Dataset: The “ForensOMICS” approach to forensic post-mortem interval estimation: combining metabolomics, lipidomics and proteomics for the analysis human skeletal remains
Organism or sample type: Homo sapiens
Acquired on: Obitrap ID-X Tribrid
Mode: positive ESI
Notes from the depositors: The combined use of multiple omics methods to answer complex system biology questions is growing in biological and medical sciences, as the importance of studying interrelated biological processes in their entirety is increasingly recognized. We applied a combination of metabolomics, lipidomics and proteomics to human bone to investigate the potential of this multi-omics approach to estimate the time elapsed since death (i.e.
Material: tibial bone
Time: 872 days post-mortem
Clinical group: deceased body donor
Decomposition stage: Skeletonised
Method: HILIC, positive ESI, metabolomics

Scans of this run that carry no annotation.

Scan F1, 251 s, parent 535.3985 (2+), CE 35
133.0852 100
173.4552 65
173.4639 64
177.1116 41
250.7959 39
134.0885 39
295.3528 38
372.3399 38
422.5783 37
154.1266 37
167.8259 34
131.6943 32
153.3329 31
119.1689 28
135.4220 28
126.7598 26
136.7088 25
104.2018 25
104.9326 24

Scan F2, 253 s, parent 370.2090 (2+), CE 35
173.4601 100
227.1267 72
121.0640 44
533.6691 19
548.2989 15
89.0595 15
192.2313 14
183.2950 14
189.0870 14
318.5457 14
165.0901 13
115.0859 12
142.8692 12
128.8909 12
152.2779 12
105.5875 10
86.9289 10
126.1691 10
85.5707 10
100.7628 8
98.1183 8
90.7286 8

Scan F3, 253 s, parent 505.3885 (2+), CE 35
133.0852 100
177.1111 52
173.4610 46
362.2216 23
591.3584 20
496.8727 16
438.9459 15
736.9570 15
190.4362 15
488.3618 14
283.1725 14
492.0042 13
641.0345 13
205.4169 13
650.1924 13
363.9747 13
161.4091 13
315.4758 12
171.7836 11
102.0668 11
148.3826 10
108.2785 10

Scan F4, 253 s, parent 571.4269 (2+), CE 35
173.4567 100
133.0852 94
173.4666 39
177.1111 38
221.1375 20
134.0886 17
371.2255 17
294.1812 15
485.1112 14
289.9265 14
158.0819 13
139.2615 12
250.1116 12
124.0806 11
185.3063 11
140.6713 10
131.0740 10
110.3283 9
121.8747 9
119.6935 9
111.9166 9
109.1598 8

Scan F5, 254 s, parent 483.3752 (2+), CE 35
133.0852 100
283.1735 89
147.3536 73
147.3631 62
173.4639 56
173.4567 53
177.1116 46
640.6019 46
147.3737 46
571.3511 45
434.3268 45
147.3825 42
147.3439 41
147.3354 41
249.2064 40
214.5139 39
245.4027 38
143.1976 37
217.9484 36
204.4577 36
159.4848 33
170.5668 32

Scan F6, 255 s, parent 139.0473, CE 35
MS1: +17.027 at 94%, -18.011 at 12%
93.0442 100
121.0392 81
98.9837 48
123.0912 45
124.0989 35
79.8753 29
93.0473 28
139.0484 27

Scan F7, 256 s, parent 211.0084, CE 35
211.0083 100
87.0774 69
104.9767 50
140.0139 48

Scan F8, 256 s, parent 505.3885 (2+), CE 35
173.4607 100
133.0852 38
362.2214 18
177.1115 17
503.3036 9
221.1378 8
220.9789 6
559.3454 6
301.6526 6
304.5715 6
436.8593 6
426.5789 6
341.3397 6
265.7223 6
513.2049 6
129.1243 5
113.7630 5
120.9837 4
121.1923 4
124.9562 4
119.8856 4
123.5545 4

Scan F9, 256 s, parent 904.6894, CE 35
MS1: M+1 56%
888.6672 100
632.0272 100
220.7622 71
172.9118 66
168.0879 66
172.1817 66
163.0333 62
149.9435 56
113.0061 42

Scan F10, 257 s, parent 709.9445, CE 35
89.0598 100
133.0863 79
177.1124 37
87.0440 27
664.4605 19
207.8000 17
338.8959 16
197.1702 15
136.0783 15
239.0191 14
311.9854 14
152.0402 13

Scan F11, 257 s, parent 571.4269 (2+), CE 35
173.4615 100
133.0852 49
177.1113 23
1053.5718 10
221.1377 9
409.9989 9
977.7420 9
1102.9185 9
261.2840 8
845.5775 8
342.3435 8
216.7892 8
392.4938 8
871.4053 8
765.1099 8
203.3346 8
432.1763 8
163.4281 7
153.0953 7
170.1650 7
206.5481 7
215.3240 7

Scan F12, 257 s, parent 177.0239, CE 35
134.0184 100
87.9767 52
53.9046 51
79.9473 45
101.0330 40

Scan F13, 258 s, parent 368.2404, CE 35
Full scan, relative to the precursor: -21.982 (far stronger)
368.2406 100
292.3004 19
124.0076 19
101.1210 19
357.0012 18
104.0402 16

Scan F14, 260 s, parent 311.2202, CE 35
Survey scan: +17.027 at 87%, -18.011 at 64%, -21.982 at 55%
173.4629 100
173.4537 24
291.5588 8
84.5375 8
61.8022 7
132.1179 7
98.0892 7
65.1698 7
190.1717 7
79.3823 6
83.2226 6
105.8140 6
85.2401 6
63.3967 6
58.5760 6

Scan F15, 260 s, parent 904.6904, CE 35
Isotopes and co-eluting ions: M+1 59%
888.6689 100
419.0681 91
827.0562 76
289.7260 61
133.0846 59
108.1043 56
128.8981 49
104.8605 39
97.9115 34

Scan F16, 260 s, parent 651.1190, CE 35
89.0593 100
177.1111 62
133.0852 51
620.7585 36
189.9610 35

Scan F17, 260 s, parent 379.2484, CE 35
334.8686 100
228.2403 99
272.1500 98
112.9396 97
322.0882 97
89.0592 92
198.7973 91
73.0054 90
79.0148 79

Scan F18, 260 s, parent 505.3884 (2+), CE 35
173.4600 100
133.0853 60
362.2207 44
177.1112 28
221.1377 21
503.3054 15
664.2356 14
477.4668 12
853.3397 12
766.9219 11
437.7342 11
178.1149 10
326.8416 10
117.0906 10
362.0180 10
136.5403 10
228.2717 10
147.3678 10
133.3647 9
222.1257 9
242.7729 9
188.4869 9

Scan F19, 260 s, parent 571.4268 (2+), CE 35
133.0852 100
173.4635 36
177.1114 29
173.4548 27
221.1374 20
199.6261 16
1002.0507 16
199.1241 16
627.8776 16
959.3050 16
371.2296 15
341.7775 15
946.9756 15
481.7236 15
428.7643 14
452.2273 14
385.3666 14
384.9196 14
216.6089 13
174.0366 13
167.2920 12
189.7842 12

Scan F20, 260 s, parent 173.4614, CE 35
78.8804 100
98.0061 100
59.0198 85
102.8980 83
78.9066 80

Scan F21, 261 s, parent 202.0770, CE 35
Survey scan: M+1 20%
202.0768 100
96.1055 3
94.0029 3

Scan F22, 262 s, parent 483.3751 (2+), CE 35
173.4633 100
133.0852 31
173.4538 30
283.1740 14
284.1776 12
318.5313 11
914.1304 10
691.3923 10
425.5182 10
832.0609 10
261.7953 9
163.3078 9
225.1127 8
161.5777 8
113.8278 8
210.6379 7
144.9411 7
115.6395 7
113.7904 7
131.1224 6
107.8921 6
103.4655 5

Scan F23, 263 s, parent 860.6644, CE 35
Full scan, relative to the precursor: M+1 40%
133.0852 100
844.6398 95
625.8760 76
176.9351 73
441.3263 73
470.2024 72
246.1334 60
152.9197 57
107.0610 40

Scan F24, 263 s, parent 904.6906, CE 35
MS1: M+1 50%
396.1255 100
888.6614 95
617.0306 90
283.7392 87
328.7468 84
571.0790 80
346.2571 80
249.0147 67
171.0172 59
114.1051 56
117.8651 49
113.0326 45
106.0925 45

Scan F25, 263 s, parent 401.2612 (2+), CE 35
147.3406 100
173.4574 94
147.3610 93
147.3797 85
147.3895 79
89.0593 74
147.3511 74
133.0851 72
147.3711 71
409.4684 69
411.9816 67
343.7074 67
223.5128 65
173.4642 58
171.4904 57
184.1422 57
158.1907 53
158.3854 53
210.9713 52
123.0060 52
135.4214 49
119.4627 46

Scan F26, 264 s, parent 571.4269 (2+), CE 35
173.4599 100
133.0852 46
177.1114 32
221.1376 14
208.0685 10
197.9007 10
199.6264 9
215.4400 9
243.1512 9
160.2900 8
250.1051 8
147.3127 7
152.3130 7
146.4688 7
111.6634 6
121.2579 6
118.9414 6
109.7136 5

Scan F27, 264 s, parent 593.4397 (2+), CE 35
133.0854 100
173.4598 83
147.3552 57
216.9501 50
814.1171 46
782.0907 46
147.3357 46
147.3646 43
353.7462 43
287.6344 40
177.1117 39
147.3764 39
250.6713 37
240.2959 35
132.7947 32
147.3463 29
123.9498 27

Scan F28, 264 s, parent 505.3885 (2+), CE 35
173.4643 100
133.0853 91
173.4548 65
177.1116 31
221.1376 22
362.2210 20
496.8761 19
574.5948 17
248.2535 17
352.7780 17
247.6529 16
210.1281 16
783.3367 16
855.8877 16
783.2183 15
156.4645 14
195.2923 14
158.5651 13
172.7339 12
127.0916 10
101.6927 8
104.1989 8

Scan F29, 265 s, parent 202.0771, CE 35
202.0770 100
83.8762 3
151.8260 3

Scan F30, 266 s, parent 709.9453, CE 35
89.0599 100
133.0864 68
664.4598 22
496.2712 22
177.1128 22
87.0440 19
608.3987 15
407.0217 14
665.7563 13
542.6147 13
221.1388 13
247.0313 12

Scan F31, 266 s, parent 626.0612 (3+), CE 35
173.4613 100
268.0132 55
397.4554 55
177.1117 53
760.8550 52
1263.3312 51
473.7568 50
516.9648 49
294.3327 49
252.7632 48
535.0374 48
350.6607 46
324.3686 44
307.2973 41
217.5105 40
215.7276 40
172.3372 39

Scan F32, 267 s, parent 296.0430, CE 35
198.0001 100
267.0038 21
221.0170 12
104.9555 10
57.9989 10
87.0440 9

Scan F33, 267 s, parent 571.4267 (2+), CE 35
173.4585 100
133.0852 63
221.1378 36
177.1114 27
173.4686 22
428.7614 19
173.4495 14
409.3375 13
968.6281 13
851.0590 12
881.9581 12
348.3876 12
364.4906 11
173.4325 11
175.6938 11
135.0025 10
117.0904 10
170.3663 10
175.0992 10
153.4393 9
134.0885 9
164.4420 9

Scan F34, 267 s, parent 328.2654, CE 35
98.9836 100
93.0361 96
117.0723 50
75.0256 45
66.8835 33
303.7579 33
89.0591 30
73.9384 27
121.8457 26
90.9494 26
73.9118 26
63.9613 24

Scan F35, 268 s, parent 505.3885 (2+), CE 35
173.4597 100
133.0852 94
177.1113 81
547.3312 45
362.2215 41
221.1371 24
199.1243 22
591.3581 20
657.8068 18
415.0150 17
452.8027 17
250.1887 16
647.0787 16
162.5803 16
545.0682 16
183.5418 15
182.1270 15
215.5523 14
178.1573 14
169.2043 14
172.4326 13
119.0623 13

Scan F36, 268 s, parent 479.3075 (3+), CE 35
173.4586 100
133.0853 26
221.1376 15
177.1116 12
707.0482 10
1054.0378 9
743.1590 8
1136.3787 8
193.6748 7
190.5236 7
361.8936 7
422.3550 7
497.9752 7
266.9206 7
757.1102 7
351.5925 7
140.8450 7
206.6314 7
162.3363 6
437.3351 6
160.5010 6
166.2282 6

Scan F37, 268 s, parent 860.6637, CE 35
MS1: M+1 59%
362.3708 100
721.4167 91
111.9971 60
92.0391 45

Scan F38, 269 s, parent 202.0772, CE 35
202.0769 100
75.0626 3
188.1881 3

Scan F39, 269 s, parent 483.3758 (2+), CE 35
133.0849 100
173.4568 83
147.3566 80
221.1375 62
147.3468 61
147.3384 59
746.3718 59
173.4637 54
199.1243 53
147.3758 53
524.9749 53
601.3023 50
547.3279 50
872.6681 50
147.3861 49
238.4332 48
167.8346 43
138.1028 43
160.8039 40
163.5658 39
178.2992 37
147.3675 37

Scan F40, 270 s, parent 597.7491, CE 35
89.0592 100
133.0852 87
83.1140 37
204.1861 36
582.3049 36
382.1321 36
142.0564 35
395.7906 35
548.0764 33

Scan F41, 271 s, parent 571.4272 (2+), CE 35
173.4591 100
133.0854 66
177.1114 35
221.1384 16
458.2335 12
134.0884 12
263.4341 11
699.1728 11
626.5583 11
167.9652 10
465.2449 10
172.8055 10
204.1114 9
636.3884 9
148.5525 8
161.2502 8
186.0014 8
186.2114 8
136.3720 8
143.5875 7
121.5721 7

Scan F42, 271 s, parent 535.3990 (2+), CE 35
173.4575 100
133.0851 66
173.4656 61
406.2482 38
253.4922 37
726.2427 37
287.6195 32
719.7030 32
204.1705 32
317.3397 30
144.0899 29
145.2612 28
152.2685 27
129.1736 23
115.0083 22
135.6323 22
104.8968 21
104.2565 19

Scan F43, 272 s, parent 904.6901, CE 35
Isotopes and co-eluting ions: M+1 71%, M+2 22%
804.6880 100
363.8794 98
133.0852 95
438.4085 86
253.8241 85
267.0226 84
157.9849 83
277.2664 83
314.3722 81
182.8581 81
252.3126 77
134.8919 75
153.0934 69
124.0900 59
93.0878 43
94.8739 41

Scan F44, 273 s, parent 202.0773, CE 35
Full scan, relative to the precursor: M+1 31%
202.0770 100
106.1027 4
82.0105 3
185.1610 3
71.0108 3

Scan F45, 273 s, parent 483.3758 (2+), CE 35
173.4613 100
133.0852 71
283.1741 36
959.8702 24
248.2286 22
737.6295 22
134.3598 22
302.9944 21
708.3537 20
179.0016 20
246.8645 19
177.1116 19
269.0134 18
143.9585 18
130.5926 15
129.5986 15
119.2087 14
104.2121 13
107.1298 13

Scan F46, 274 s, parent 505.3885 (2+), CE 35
173.4632 100
133.0852 98
177.1111 52
173.4541 28
503.3065 22
199.1242 19
297.2668 18
221.1375 18
413.9328 16
470.6778 16
422.6624 16
414.3541 16
206.7892 16
320.7205 15
351.8298 15
194.8461 15
148.5219 14
211.5997 14
152.6710 14
143.1277 14
149.5916 13
152.7624 13

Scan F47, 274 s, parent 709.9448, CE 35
89.0599 100
133.0861 48
664.4592 29
552.3376 19
496.8170 18
87.0441 18
497.2726 16
177.1124 14
280.9630 13
594.5504 13
96.8720 13
92.9067 13
131.0708 12
208.2655 12

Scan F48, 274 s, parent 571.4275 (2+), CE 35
133.0852 100
173.4570 54
177.1112 49
173.4664 21
502.0041 17
117.0905 16
221.1376 16
713.7187 16
526.0508 15
485.0245 15
617.4736 14
221.6394 14
513.7870 14
198.7948 13
167.7044 13
237.4007 12
134.0885 12
223.7268 12
151.3849 11
158.1779 11
125.4758 10
110.4504 9

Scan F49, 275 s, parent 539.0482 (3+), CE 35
173.4565 100
173.4658 43
1443.9656 21
1326.3838 20
998.4084 19
523.0959 18
1046.3029 18
398.0735 17
707.7595 16
177.1111 14
149.8096 13
157.5262 12
151.3359 11

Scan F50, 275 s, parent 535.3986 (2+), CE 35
173.4615 100
133.0855 21
319.0340 9
177.1113 9
752.4884 9
217.7334 8
209.9812 8
152.3736 8
195.9691 8
240.3880 8
161.2482 8
125.8429 8
148.6035 7
182.6072 7
134.8109 7
154.0404 7
149.6475 7
143.1118 7
114.8218 6
112.8889 6
109.1984 5

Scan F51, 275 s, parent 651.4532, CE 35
89.0592 100
87.0436 57
466.5428 37
133.1508 33
95.9733 29

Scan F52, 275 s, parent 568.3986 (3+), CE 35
173.4583 100
551.4500 40
221.1370 22
545.5937 14
606.2746 13
688.1119 13
177.1116 12
639.0118 12
359.9567 12
808.6530 12
549.6078 12
352.8327 11
336.4719 11
273.1845 11
186.9642 10
348.3349 10
154.9611 9
157.9558 8

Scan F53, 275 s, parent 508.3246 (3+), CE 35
133.0852 100
491.4294 99
173.4617 85
177.1112 54
1133.2312 27
266.4604 26
614.7549 25
654.4422 24
600.7234 23
243.0052 23
305.9747 23
572.5873 21
172.7892 20

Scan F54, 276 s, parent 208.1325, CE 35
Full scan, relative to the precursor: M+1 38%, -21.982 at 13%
208.1326 100
94.0646 56
76.0416 16
139.0527 14
88.0229 14
71.0613 13
162.2067 13

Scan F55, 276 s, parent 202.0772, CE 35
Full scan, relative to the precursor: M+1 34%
202.0770 100
173.4585 56
66.4902 4
100.9931 3
71.0850 3
76.8522 3
88.2023 3
118.4458 3
136.3347 3

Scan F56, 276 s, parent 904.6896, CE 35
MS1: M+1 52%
133.0853 100
579.1493 60
278.9900 58
274.8157 52
177.1114 46
159.9219 43
124.1340 43
162.8731 42
173.9126 42
166.9948 40

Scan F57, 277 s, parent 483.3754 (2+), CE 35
133.0851 100
173.4612 74
147.3563 57
147.3473 56
283.1738 46
147.3751 44
147.3290 42
147.3657 39
284.1784 38
246.0349 35
503.3033 32
322.4356 30
264.1655 30
151.9842 30
398.0014 28
197.7487 27
147.3393 26
147.4537 24
252.1299 24
152.4539 24
173.4514 24
144.2690 24

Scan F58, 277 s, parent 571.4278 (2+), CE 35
133.0853 100
173.4615 42
177.1113 32
221.1371 28
428.7631 26
199.1252 22
563.4161 21
341.3403 20
590.0751 18
755.5902 15
117.0903 15
499.3426 14
221.6391 14
799.8605 14
566.7771 14
223.7206 14
419.4498 13
531.9534 13
202.0453 13
431.5078 13
183.5967 12
256.7087 12

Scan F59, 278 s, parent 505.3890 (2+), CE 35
173.4594 100
133.0852 64
177.1113 41
633.3547 30
283.1741 27
422.0809 25
738.4526 23
459.9612 22
162.2648 21
169.6396 21
412.1840 20
167.5331 19
117.5696 19
113.5316 13
104.8862 12

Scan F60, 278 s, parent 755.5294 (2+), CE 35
133.0852 100
173.4653 73
173.4563 69
177.1118 49
1339.4889 48
711.1065 44
221.1365 43
1473.5710 41
289.5798 40
891.0566 40
320.8394 39
1349.6693 37
607.8923 36
275.8240 35
229.6516 35
194.5351 34
180.7954 31
163.4593 29
158.3477 28
131.0699 27
148.7433 26
128.4046 25

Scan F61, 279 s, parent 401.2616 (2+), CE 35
173.4580 100
173.4659 35
393.0598 35
89.0593 35
344.0502 35
303.2133 32
217.7800 31
359.8654 30
335.8038 30
144.4904 27
138.0688 25
113.0170 24
134.0640 23
124.2778 22
130.6977 22
119.5566 22
99.9802 21
121.2882 20
120.8090 20
109.6760 17
93.4988 16

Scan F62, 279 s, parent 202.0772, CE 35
202.0769 100
173.4595 27
86.0961 7
185.3540 4
152.4377 3
83.4009 3
93.3457 3
67.8616 3
73.8194 3
73.8462 3
108.4344 2

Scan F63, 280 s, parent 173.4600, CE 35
113.1067 100
72.0804 77
169.0934 47
112.1076 47
129.9155 45
142.8205 42
